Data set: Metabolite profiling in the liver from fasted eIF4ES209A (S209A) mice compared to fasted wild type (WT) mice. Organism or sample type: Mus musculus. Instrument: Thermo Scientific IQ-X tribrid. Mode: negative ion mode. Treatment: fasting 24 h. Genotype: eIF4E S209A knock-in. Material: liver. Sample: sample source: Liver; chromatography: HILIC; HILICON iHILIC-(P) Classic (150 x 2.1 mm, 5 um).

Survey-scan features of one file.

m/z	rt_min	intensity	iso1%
885.549	1.48	1.3e5	-
117.929	1.48	1.2e5	-
267.197	1.48	1.2e5	-
359.187	1.48	1.1e5	-
387.239	1.48	1.1e5	-
283.191	1.48	1.1e5	-
84.723	1.48	1.0e5	-
371.208	1.48	1.0e5	-
401.218	1.48	9.6e4	-
309.207	1.48	8.7e4	-
531.300	1.48	8.2e4	-
195.139	1.48	7.8e4	-
371.244	1.48	7.8e4	-
238.108	1.48	7.4e4	-
269.249	1.48	7.3e4	-
215.129	1.48	7.1e4	-
223.170	1.48	7.0e4	-
225.150	1.48	6.4e4	-
335.223	1.48	6.3e4	-
293.176	1.48	6.2e4	-
346.056	1.48	6.0e4	-
327.181	1.48	5.2e4	-
116.035	1.48	4.9e4	-
293.212	1.48	4.9e4	-
168.050	1.48	4.7e4	-
776.523	1.48	4.3e4	-
145.062	1.48	2.9e4	-
285.222	1.50	1.0e5	-
487.306	1.50	1.0e5	-
295.228	1.50	9.2e4	-
167.108	1.50	8.7e4	-
123.902	1.50	8.5e4	-
156.116	1.50	7.7e4	-
195.051	1.50	7.5e4	-
280.059	1.50	7.0e4	-
227.165	1.50	6.4e4	-
215.111	1.50	6.0e4	-
233.155	1.50	6.0e4	-
237.149	1.50	5.9e4	-
494.258	1.50	5.4e4	-
